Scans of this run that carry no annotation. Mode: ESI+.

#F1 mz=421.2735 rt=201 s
#m/z, intensidad
59.0620, 39
95.0876, 13
113.0004, 131
135.1162, 24
143.1175, 37
169.0241, 554
198.9680, 14
256.9532, 16
256.9969, 40
257.0094, 18
300.9893, 36
309.2109, 15
313.9997, 31
321.1519, 23
326.0508, 26
338.2070, 21
338.9714, 31
339.1943, 21
339.2056, 45
356.0946, 13
361.0564, 21
361.1474, 40
363.2360, 19
368.3348, 34
372.9940, 22
379.2273, 13
380.2323, 24
385.3330, 13
386.3371, 295
389.2986, 14
403.2408, 14
403.3365, 19
403.3611, 16
404.1529, 18
404.3501, 157
421.2746, 999

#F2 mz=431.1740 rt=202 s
#m/z, intensidad
59.0609, 39
103.1303, 20
119.0838, 20
129.0104, 34
129.0570, 19
147.1204, 40
153.0617, 22
153.1331, 18
161.0374, 155
173.1302, 26
175.1467, 23
179.0450, 48
181.1566, 29
198.1835, 25
211.1662, 21
225.0067, 29
226.1863, 26
227.1672, 21
228.1938, 45
243.0190, 45
244.1914, 65
244.2521, 30
279.1175, 19
311.2905, 49
330.2421, 29
364.3300, 23
371.2356, 27
373.3034, 35
375.1057, 51
385.3238, 20
396.3491, 43
413.2489, 28
413.3218, 65
413.3694, 20
414.3658, 51
431.1758, 999

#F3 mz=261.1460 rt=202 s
#m/z, intensidad
54.9888, 64
57.0737, 22
83.0014, 26
98.9754, 999
99.9771, 526
112.9301, 61
139.9939, 96
140.0025, 315
140.9623, 158
141.0025, 198
142.0356, 34
149.0797, 35
158.9932, 60
159.0005, 75
159.0308, 282
160.0018, 328
160.0287, 129
160.0395, 78
178.0697, 57
200.0561, 121
201.0265, 81
201.0562, 344
208.1715, 82
216.1378, 21
220.0480, 64
220.0784, 148
226.1807, 21
243.0877, 148
243.1769, 22
244.1209, 89

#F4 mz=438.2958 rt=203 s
#m/z, intensidad
69.0707, 11
85.1023, 12
112.9979, 134
149.0246, 26
150.0281, 35
155.0269, 23
155.1187, 31
169.0246, 722
172.1449, 19
173.0421, 18
217.0463, 13
235.0593, 14
239.1516, 35
253.2549, 26
261.0493, 14
262.0453, 10
371.3008, 22
378.1297, 91
393.2861, 61
393.3066, 20
397.2953, 79
403.2903, 19
403.3597, 17
421.2702, 999
421.3457, 13
421.3596, 32
438.2979, 382

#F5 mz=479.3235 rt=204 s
#m/z, intensidad
59.0628, 100
88.0824, 14
88.1122, 999
89.1157, 216
413.2729, 20
419.1579, 13
419.2989, 32
420.3183, 25
479.3267, 500

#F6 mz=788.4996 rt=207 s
#m/z, intensidad
59.0618, 25
184.0712, 64
398.2981, 6
603.5321, 218
786.0983, 8
788.4932, 999

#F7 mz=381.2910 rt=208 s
#m/z, intensidad
59.0631, 7
60.0832, 10
83.0831, 8
102.1272, 305
103.0897, 41
103.1300, 140
150.0316, 11
173.0969, 12
195.1144, 26
205.1660, 18
251.9070, 20
260.9552, 33
279.1589, 47
298.9554, 11
320.9478, 54
321.2159, 22
363.2961, 47
363.3220, 24
364.3195, 30
381.2961, 999

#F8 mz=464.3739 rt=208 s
#m/z, intensidad
74.0973, 459
88.1119, 17
102.0858, 11
149.0246, 69
155.1100, 50
172.1437, 14
186.2162, 15
292.2929, 75
310.3102, 39
341.0164, 20
341.0464, 27
343.0130, 41
391.2758, 51
423.3226, 905
429.0917, 23
429.3701, 53
441.3469, 31
446.2887, 31
446.3692, 15
447.1344, 81
447.3448, 31
464.3758, 999

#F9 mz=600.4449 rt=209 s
#m/z, intensidad
88.1198, 84
89.0567, 47
104.1055, 36
119.0832, 44
133.0641, 92
133.0833, 110
177.0901, 999
177.1108, 118
221.1350, 30
415.2254, 360
415.2600, 230
415.2827, 41
538.2734, 209
540.1982, 46
541.3262, 299
541.3502, 93
598.5746, 49

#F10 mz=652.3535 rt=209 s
#m/z, intensidad
88.1126, 130
261.0988, 9
261.1161, 26
489.3017, 16
635.2747, 9
635.3014, 14
635.4046, 14
652.3577, 999

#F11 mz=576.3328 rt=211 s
#m/z, intensidad
119.0846, 217
133.0640, 57
135.0803, 24
149.0230, 19
205.0848, 10
235.1453, 18
243.0987, 15
263.1223, 96
279.1452, 10
279.1575, 30
280.1651, 53
281.1654, 13
307.1275, 24
397.1987, 116
397.2155, 15
397.2374, 12
411.1870, 56
531.2767, 945
559.3031, 23
576.3364, 999

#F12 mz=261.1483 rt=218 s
#m/z, intensidad
98.9750, 999
99.9768, 369
140.0013, 391
141.0014, 267
141.0064, 178
141.0441, 107
158.9958, 398
159.0314, 208
160.0366, 342
201.0538, 192
201.0695, 128

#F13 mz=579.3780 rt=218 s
#m/z, intensidad
59.0619, 24
184.0725, 35
301.1407, 999

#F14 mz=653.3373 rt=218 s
#m/z, intensidad
57.0718, 10
59.0652, 27
147.1114, 22
181.0236, 95
219.1779, 9
262.9733, 22
329.0847, 14
369.1812, 794
409.0643, 20
413.2508, 52
413.2742, 8
447.1655, 223
494.1836, 18
524.2061, 14
541.1400, 14
541.1607, 70
580.2580, 102
593.2283, 14
597.1726, 10
597.2096, 119
597.2427, 52
597.2778, 14
597.3054, 77
621.3177, 26
635.3307, 10
636.3234, 173
636.3646, 30
653.3358, 999

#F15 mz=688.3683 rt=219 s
#m/z, intensidad
105.0703, 61
129.0541, 14
149.0242, 29
150.0258, 16
203.0900, 16
233.1055, 17
245.0977, 17
269.1175, 24
271.1287, 24
279.1590, 33
280.1626, 23
285.1690, 61
303.1747, 14
329.1151, 17
337.1200, 15
391.1881, 14
391.2843, 29
392.2867, 92
393.2934, 44
395.1976, 14
403.2085, 20
405.1761, 16
411.2047, 37
413.2111, 17
431.2254, 254
465.1786, 27
483.2035, 17
503.3150, 36
511.2496, 72
533.2663, 20
549.2713, 103
551.2842, 435
653.4732, 21
671.3429, 636
671.5185, 18
688.3693, 999

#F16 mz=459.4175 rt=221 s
#m/z, intensidad
59.0623, 238
69.0479, 46
88.1122, 78
89.1134, 10
137.0546, 9
153.0180, 13
165.0875, 14
180.9700, 14
181.0800, 16
301.1395, 618
301.1748, 9
301.2045, 18
315.1754, 19
316.1660, 12
339.2444, 10
339.2900, 15
353.0137, 10
378.3143, 36
378.3399, 10
380.9483, 13
398.9760, 11
399.2734, 19
399.3064, 45
418.2801, 22
424.2578, 11
424.3055, 43
424.3595, 16
441.2447, 8
441.2615, 8
441.3560, 25
442.2788, 17
442.3066, 34
442.3289, 31
442.3500, 22
442.3864, 25
459.4134, 999

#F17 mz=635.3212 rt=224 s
#m/z, intensidad
163.1112, 16
215.1371, 10
219.1737, 30
223.0498, 11
241.1948, 12
271.2043, 18
279.1191, 9
297.1190, 6
335.1782, 17
361.0928, 12
467.1351, 47
523.2027, 124
579.2628, 188
635.3243, 999

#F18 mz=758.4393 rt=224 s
#m/z, intensidad
88.1091, 69
184.0712, 298
219.1767, 38
281.0534, 72
341.0123, 68
367.2291, 21
368.2406, 49
413.2691, 87
414.2623, 52
414.2964, 15
429.0957, 13
503.1093, 33
604.5280, 36
657.3075, 85
698.0539, 19
698.3149, 48
699.4885, 29
741.4907, 50
758.4480, 999

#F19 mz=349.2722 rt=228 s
#m/z, intensidad
71.0628, 11
128.9509, 8
149.0251, 6
254.9140, 6
265.1662, 6
286.8927, 8
296.9142, 17
314.2851, 8
314.9302, 8
331.9556, 12
332.2865, 6
332.3086, 5
349.2713, 999

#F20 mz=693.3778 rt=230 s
#m/z, intensidad
59.0629, 76
301.1389, 316
302.1443, 396
303.1452, 153
303.1826, 24
413.2648, 560
414.2680, 999
415.2734, 988
577.5309, 50
578.5234, 844
631.0914, 24
633.3223, 32
676.5134, 46

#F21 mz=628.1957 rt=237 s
#m/z, intensidad
73.0480, 17
147.0659, 13
149.0464, 11
207.0313, 49
221.0869, 10
223.0630, 229
241.0734, 29
266.9980, 156
268.9750, 11
281.0507, 161
297.0814, 75
324.9843, 12
339.0456, 10
341.0171, 168
355.0703, 850
371.1006, 999
389.1086, 26
413.2777, 10
429.0892, 151
445.1203, 300
519.1454, 11
568.2716, 11
577.1162, 10
583.4001, 14
593.1531, 86
611.1663, 64
611.3228, 50
628.1953, 884

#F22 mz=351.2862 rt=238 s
#m/z, intensidad
59.0624, 9
127.0853, 13
128.9497, 7
137.1267, 14
192.0839, 8
209.1698, 17
244.9315, 55
333.3109, 64
351.2892, 999

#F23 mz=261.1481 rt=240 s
#m/z, intensidad
54.9835, 27
71.0850, 21
82.9987, 45
88.1086, 58
98.9749, 999
99.9801, 229
102.1256, 37
124.0823, 41
140.0033, 399
141.0052, 299
141.0381, 73
144.9230, 30
158.9953, 421
159.0344, 266
159.9981, 238
160.0202, 93
160.0351, 160
200.0639, 116
201.0372, 104
201.0598, 197
201.1063, 157
202.1374, 52
207.1933, 18
226.1169, 111
226.1852, 55
242.9664, 77
244.1057, 115
244.1470, 38
244.1674, 58

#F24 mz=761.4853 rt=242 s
#m/z, intensidad
179.1047, 23
184.0727, 88
185.0758, 13
203.1407, 11
219.1733, 539
576.2657, 9
632.3470, 8
688.3721, 8
688.4022, 18
744.4590, 76
759.0663, 9
761.4781, 999

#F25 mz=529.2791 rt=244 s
#m/z, intensidad
59.0649, 19
139.1214, 65
147.0190, 12
159.0805, 15
170.9690, 10
174.1542, 23
205.0528, 11
211.0543, 38
215.1461, 24
223.0446, 31
223.0600, 27
223.0933, 6
241.0517, 45
241.1968, 24
251.1246, 9
251.1671, 9
267.1171, 33
271.2021, 6
271.2140, 30
279.1181, 39
297.1243, 28
297.1311, 7
301.1315, 23
335.1818, 39
353.2025, 15
366.3682, 7
413.2456, 8
413.2651, 12
417.1617, 59
417.2162, 52
417.2405, 13
455.4106, 8
473.2169, 311
473.2818, 80
512.4806, 13
529.2845, 999

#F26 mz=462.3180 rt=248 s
#m/z, intensidad
59.0625, 241
59.0842, 7
71.0616, 69
73.0467, 19
81.0745, 24
123.1166, 15
129.0485, 10
137.1328, 15
147.0682, 14
149.1308, 16
215.1246, 6
237.1513, 7
257.1707, 7
277.1065, 29
308.2934, 15
311.2981, 8
312.9850, 31
339.0515, 24
341.0128, 114
341.0309, 31
402.3387, 80
421.3109, 78
427.2524, 36
427.2860, 27
427.3181, 9
427.3545, 46
427.3647, 27
427.3788, 15
429.0728, 108
429.0994, 107
445.0961, 47
445.1238, 352
445.2636, 47
445.3664, 9
462.3153, 999

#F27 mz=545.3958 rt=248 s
#m/z, intensidad
149.0713, 60
261.1267, 25
261.9724, 11
267.2701, 30
296.2966, 16
338.3069, 174
359.1428, 10
414.2640, 19
415.3341, 999
415.3855, 11
425.1915, 11
527.2816, 12
527.3928, 479
545.3936, 564

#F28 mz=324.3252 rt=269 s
#m/z, intensidad
86.0967, 14
121.0251, 6
149.0225, 270
205.0846, 109
247.2357, 5
279.0966, 14
279.1587, 213
289.1966, 6
307.1718, 6
307.2309, 6
307.2547, 6
324.3247, 999

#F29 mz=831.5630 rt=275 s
#m/z, intensidad
163.1119, 12
219.1741, 52
231.1730, 96
360.3269, 9
378.1596, 10
413.2641, 164
441.2931, 116
460.1396, 15
484.2048, 12
484.2159, 11
540.2568, 10
590.2159, 8
590.2515, 8
645.4980, 6
646.3021, 27
646.3362, 12
646.4775, 7
646.5869, 8
690.6459, 10
702.3350, 7
702.3597, 17
702.3911, 66
716.6633, 18
758.4309, 21
758.4688, 12
772.4622, 7
796.5345, 12
813.6143, 9
814.5211, 26
828.8728, 7
831.5549, 999

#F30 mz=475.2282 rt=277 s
#m/z, intensidad
117.0095, 13
147.0200, 77
147.1166, 22
148.0236, 32
148.1174, 20
149.0268, 23
159.0199, 12
165.0281, 24
166.0347, 12
167.0366, 11
210.9893, 20
223.0485, 17
229.0028, 20
230.0059, 14
231.0052, 16
271.2001, 11
279.1136, 16
305.0355, 21
306.0380, 25
307.0388, 25
335.1729, 28
361.0974, 42
362.0961, 41
363.1003, 67
389.1562, 13
417.1591, 97
418.1599, 339
419.1646, 999
475.2279, 719

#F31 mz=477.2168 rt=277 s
#m/z, intensidad
57.0715, 20
147.0192, 14
147.1158, 26
159.0789, 29
193.0394, 26
197.1319, 10
205.0400, 19
213.1618, 43
215.1421, 115
223.0514, 171
241.0633, 22
243.1720, 46
271.2046, 213
277.1320, 10
279.1130, 318
281.1295, 13
287.0233, 13
297.1238, 19
305.0328, 185
335.1763, 617
343.0898, 15
361.0952, 443
417.1583, 999
418.1626, 11
435.1687, 11
477.2140, 97

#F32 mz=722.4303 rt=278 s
#m/z, intensidad
60.0829, 6
101.1075, 6
102.1275, 244
433.1606, 5
509.1863, 17
565.2493, 16
621.3110, 254
720.1251, 10
722.4291, 999

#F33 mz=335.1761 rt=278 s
#m/z, intensidad
57.0738, 27
57.0831, 6
121.1015, 14
149.0185, 41
155.0865, 14
157.1047, 10
159.0786, 24
165.1283, 11
173.0989, 22
175.0375, 11
187.1113, 11
193.0313, 15
193.0420, 12
205.0421, 25
215.1445, 94
222.7986, 8
222.9092, 12
223.0504, 85
223.1621, 12
227.1862, 21
228.1584, 21
241.1532, 32
241.1681, 13
243.1755, 154
256.1889, 11
256.9584, 44
266.0957, 18
269.1898, 23
271.2061, 257
277.1381, 41
279.1152, 154
281.1348, 12
283.1377, 21
283.1534, 23
317.1651, 15
335.1762, 999

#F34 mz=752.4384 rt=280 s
#m/z, intensidad
86.0959, 10
115.0852, 9
132.1160, 31
132.1378, 417
593.5504, 13
611.5535, 5
621.2917, 5
621.3268, 9
622.3071, 7
637.5461, 9
709.5139, 6
735.2476, 9
735.3788, 6
752.4355, 999

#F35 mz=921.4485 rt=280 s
#m/z, intensidad
301.1409, 163
643.2930, 999
921.4465, 685

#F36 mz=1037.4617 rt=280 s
#m/z, intensidad
271.2076, 12
335.1767, 17
417.1559, 206
509.1950, 60
565.2494, 105
621.3091, 999
643.2960, 12
646.3036, 15
1037.4603, 924

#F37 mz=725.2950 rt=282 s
#m/z, intensidad
102.1267, 18
622.3128, 25
623.3151, 30
624.3223, 62
643.2941, 999
684.2386, 128
725.2938, 585

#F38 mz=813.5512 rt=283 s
#m/z, intensidad
184.0722, 209
207.9986, 6
337.2741, 36
338.2747, 28
361.2732, 26
362.2769, 25
621.3122, 6
628.5418, 34
643.2963, 19
795.6628, 11
795.6962, 7
796.5211, 31
813.5512, 999

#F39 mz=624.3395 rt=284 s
#m/z, intensidad
216.1468, 33
223.0510, 108
224.0551, 109
225.0567, 81
271.2074, 51
272.2092, 71
273.2122, 58
274.2146, 31
279.1152, 68
280.1170, 121
281.1196, 97
282.1237, 45
335.1743, 48
336.1805, 105
337.1828, 102
338.1865, 66
399.0708, 45
434.1578, 34
435.1597, 62
436.1629, 49
454.1273, 93
455.1293, 215
456.1293, 197
510.1902, 147
511.1918, 665
512.1935, 999
566.2552, 43
567.2524, 291
568.2549, 862
622.3351, 41

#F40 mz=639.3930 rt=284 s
#m/z, intensidad
215.1424, 27
216.1457, 22
223.0508, 52
224.0544, 34
241.0618, 11
241.1948, 10
242.1983, 14
243.1736, 12
244.1774, 12
271.2052, 55
272.2086, 63
279.1139, 67
280.1174, 57
297.1245, 12
335.1765, 88
336.1804, 100
397.0600, 22
398.0637, 22
433.1534, 13
434.1581, 17
453.1219, 79
454.1258, 93
509.1838, 166
510.1874, 217
565.2474, 125
566.2496, 317
620.3332, 27
621.3099, 130
622.3118, 999
623.3576, 34
623.7542, 43
623.9500, 48
624.1404, 30
624.3240, 43

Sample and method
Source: Mus musculus
Material: sciatic nerve
Treatment: high-fat diet, diet reversed to control
Strain: C57BL/6
Time: 24 weeks of age
Data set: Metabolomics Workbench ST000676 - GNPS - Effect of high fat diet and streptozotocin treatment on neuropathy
